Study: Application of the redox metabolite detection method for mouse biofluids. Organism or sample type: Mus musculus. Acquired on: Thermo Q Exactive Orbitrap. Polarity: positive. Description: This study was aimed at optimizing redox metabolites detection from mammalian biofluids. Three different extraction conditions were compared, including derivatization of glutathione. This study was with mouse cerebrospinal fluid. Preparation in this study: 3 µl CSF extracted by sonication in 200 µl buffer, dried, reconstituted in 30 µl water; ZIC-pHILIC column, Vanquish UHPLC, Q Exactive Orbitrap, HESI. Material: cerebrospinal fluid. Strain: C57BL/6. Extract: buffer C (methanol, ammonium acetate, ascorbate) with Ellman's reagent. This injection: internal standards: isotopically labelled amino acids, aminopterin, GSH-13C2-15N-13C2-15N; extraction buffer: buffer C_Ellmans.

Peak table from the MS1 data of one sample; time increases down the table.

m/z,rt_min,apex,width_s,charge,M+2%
115.123,3.96,2.2e4,19,-,-
851.931,3.96,1.7e4,12,-,-
413.903,3.98,3.6e4,12,-,-
127.075,3.98,2.9e4,72,-,-
358.979,3.98,2.6e4,25,-,-
493.979,3.98,2.4e4,23,-,-
223.096,3.98,2.2e4,22,-,-
185.117,3.98,2.0e4,19,-,-
830.899,4.01,5.1e4,107,-,-
229.235,4.01,3.7e4,103,-,-
686.199,4.01,2.2e4,12,-,-
168.138,4.01,1.9e4,28,-,-
257.076,4.03,5.5e4,51,-,-
154.086,4.03,2.6e4,18,-,-
91.054,4.05,2.5e4,23,-,-
230.139,4.05,2.4e4,34,-,-
169.133,4.05,2.1e4,7,-,-
79.021,4.05,2.0e4,35,-,-
221.138,4.05,1.8e4,18,-,-
205.137,4.05,1.8e4,19,-,-
124.039,4.08,5.0e4,19,-,-
612.180,4.08,3.7e4,56,-,-
269.100,4.08,3.1e4,18,-,-
294.100,4.08,2.9e4,20,-,-
203.143,4.10,2.9e4,16,-,-
141.138,4.10,1.8e4,19,-,-
357.282,4.13,5.5e4,69,-,-
191.067,4.13,5.2e4,32,-,-
413.927,4.13,4.8e4,9,-,-
226.097,4.13,3.7e4,25,-,-
445.034,4.13,3.3e4,22,-,-
160.120,4.13,2.9e4,41,-,-
361.221,4.13,2.3e4,15,-,-
159.065,4.13,2.1e4,12,-,-
236.112,4.15,2.3e4,20,-,-
414.084,4.18,5.5e4,16,-,-
121.101,4.18,2.5e4,31,-,-
414.099,4.20,6.5e4,12,-,-
413.919,4.20,4.6e4,10,-,-
284.294,4.20,2.3e4,28,-,-
150.120,4.20,1.9e4,16,-,-
99.055,4.22,4.6e4,13,-,-
111.117,4.22,2.5e4,54,-,-
221.074,4.22,2.1e4,20,-,-
215.164,4.22,2.0e4,18,-,-
155.118,4.22,1.9e4,9,-,-
414.058,4.25,1.1e5,31,-,-
193.122,4.25,3.2e4,54,-,-
759.219,4.25,2.8e4,28,-,-
111.055,4.25,2.8e4,39,-,-
172.141,4.25,2.3e4,25,-,-
350.986,4.27,5.4e4,32,-,-
492.985,4.27,5.1e4,58,-,-
280.104,4.27,4.3e4,50,-,-
131.107,4.27,3.3e4,42,-,-
448.348,4.27,3.2e4,42,-,-
122.096,4.27,2.4e4,10,-,-
186.149,4.27,2.3e4,7,-,-
72.081,4.27,2.1e4,15,-,-
118.086,4.27,1.9e4,12,-,-
370.431,4.30,3.1e4,18,-,-
96.044,4.30,2.3e4,28,-,-
103.626,4.30,2.2e4,13,-,-
82.537,4.30,2.1e4,9,-,-
251.046,4.32,4.8e4,31,-,-
685.202,4.32,3.3e4,175,-,-
252.122,4.32,2.7e4,47,-,-
124.021,4.32,2.6e4,7,-,-
103.625,4.32,2.0e4,16,-,-
380.963,4.35,1.2e5,32,-,-
103.500,4.35,1.1e5,39,-,-
124.039,4.35,7.2e4,32,-,-
223.063,4.35,3.7e4,37,-,-
332.005,4.35,3.6e4,75,-,-
362.971,4.35,3.4e4,13,-,-
184.002,4.35,3.1e4,12,-,-
103.751,4.35,2.7e4,28,-,-
90.107,4.35,2.7e4,25,-,-
280.162,4.35,2.7e4,18,-,-
239.127,4.35,2.7e4,19,-,-
89.995,4.37,8.1e4,32,-,-
332.999,4.37,4.0e4,97,-,-
120.044,4.37,3.8e4,175,-,-
226.159,4.37,3.7e4,19,-,-
102.055,4.37,3.4e4,29,-,-
90.108,4.37,3.4e4,22,-,-
203.143,4.37,2.3e4,16,-,-
90.217,4.37,1.9e4,12,-,-
175.131,4.37,1.9e4,13,-,-
137.096,4.37,1.9e4,9,-,-
103.999,4.37,1.8e4,16,-,-
126.055,4.39,2.8e4,38,-,-
167.143,4.39,2.6e4,10,-,-
333.299,4.39,2.5e4,13,-,-
127.112,4.39,2.1e4,10,-,-
89.997,4.42,1.0e5,31,-,-
813.973,4.42,1.0e5,16,-,-
319.284,4.42,3.4e4,62,-,-
108.044,4.42,3.4e4,37,-,-
103.955,4.42,2.5e4,50,-,-
293.174,4.44,3.4e4,22,-,-
90.091,4.44,2.5e4,29,-,-
335.032,4.47,3.8e4,25,-,-
175.112,4.47,2.8e4,22,-,-
335.006,4.49,3.8e4,10,-,-
215.102,4.49,3.7e4,32,-,-
172.141,4.49,2.8e4,31,-,-
271.092,4.49,2.5e4,18,-,-
155.118,4.49,2.0e4,6,-,-
199.983,4.52,8.6e4,9,-,-
202.107,4.52,7.8e4,13,-,-
352.989,4.52,4.8e4,13,-,-
184.097,4.52,3.9e4,16,-,-
473.320,4.52,3.6e4,24,-,-
875.786,4.52,3.3e4,37,-,-
211.180,4.52,3.2e4,19,-,-
215.139,4.52,2.9e4,12,-,-
186.076,4.52,2.9e4,34,-,-
118.086,4.52,2.6e4,7,-,-
167.154,4.52,2.4e4,22,-,-
203.091,4.54,3.4e4,9,-,-
172.097,4.54,2.9e4,38,-,-
171.076,4.54,2.4e4,16,-,-
183.138,4.54,2.3e4,32,-,-
157.170,4.57,1.1e5,76,-,-
289.055,4.57,6.0e4,13,-,-
418.937,4.57,4.5e4,10,-,-
355.116,4.57,3.9e4,169,-,-
283.165,4.57,2.8e4,18,-,-
136.062,4.59,9.0e4,50,-,-
878.812,4.59,5.7e4,66,-,-
298.184,4.59,4.3e4,18,-,-
244.190,4.59,3.7e4,205,-,-
112.039,4.59,2.7e4,34,-,-
810.752,4.59,2.7e4,7,-,-
256.175,4.59,2.5e4,25,-,-
225.196,4.59,2.5e4,25,-,-
483.408,4.59,2.3e4,9,-,-
278.247,4.59,1.9e4,7,-,-
129.104,4.61,9.9e4,4,-,-
459.974,4.61,7.7e4,111,-,-
475.952,4.61,6.9e4,63,-,-
338.034,4.61,3.5e4,35,-,-
820.737,4.61,3.3e4,87,-,-
188.129,4.61,3.1e4,40,-,-
87.044,4.61,2.4e4,41,-,-
115.087,4.64,7.5e4,19,-,-
173.092,4.64,3.5e4,13,-,-
612.181,4.64,3.4e4,60,-,-
226.081,4.64,2.8e4,10,-,-
128.070,4.64,2.4e4,73,-,-
435.175,4.64,2.1e4,13,-,-
367.005,4.66,8.6e4,28,-,-
221.110,4.66,8.0e4,15,-,-
477.949,4.66,6.6e4,12,-,-
452.928,4.66,4.8e4,40,-,-
242.222,4.66,4.5e4,43,-,-
475.012,4.66,4.1e4,50,-,-
156.065,4.66,3.2e4,16,-,-
422.383,4.66,2.9e4,21,-,-
490.400,4.66,2.7e4,32,-,-
242.075,4.66,2.7e4,41,-,-
239.102,4.66,2.7e4,35,-,-
658.509,4.66,2.4e4,31,-,-
202.034,4.69,8.6e4,53,-,-
516.979,4.69,4.4e4,47,1,-
167.154,4.69,3.2e4,25,-,-
657.584,4.69,2.3e4,37,-,-
247.226,4.69,2.0e4,13,-,-
425.287,4.71,5.1e4,28,-,-
535.264,4.71,4.0e4,62,-,-
214.253,4.71,3.7e4,102,-,-
189.148,4.74,3.1e4,54,-,-
345.086,4.76,7.4e4,28,-,-
476.005,4.76,2.8e4,15,-,-
149.013,4.76,2.6e4,34,-,-
876.799,4.79,1.0e5,77,-,-
312.167,4.79,9.4e4,46,-,-
466.907,4.79,8.8e4,50,-,-
451.936,4.79,6.7e4,38,-,-
237.087,4.79,6.0e4,18,-,-
900.799,4.79,6.0e4,26,1,-
298.346,4.79,5.3e4,100,-,-
656.581,4.79,4.8e4,106,-,-
796.736,4.79,4.5e4,77,-,-
326.378,4.79,4.1e4,52,-,-
577.413,4.79,3.8e4,195,-,-
879.817,4.79,3.5e4,28,-,-
931.850,4.79,3.4e4,19,-,-
452.394,4.79,3.4e4,176,-,-
836.767,4.79,3.4e4,69,1,-
489.361,4.79,3.4e4,28,-,-
166.072,4.79,3.3e4,37,-,-
160.120,4.79,3.0e4,62,-,-
333.299,4.79,2.9e4,108,-,-
229.086,4.79,2.5e4,45,-,-
239.128,4.79,2.2e4,16,-,-
663.452,4.79,2.2e4,13,-,-
580.321,4.79,1.9e4,10,-,-
850.783,4.81,7.2e4,66,1,-
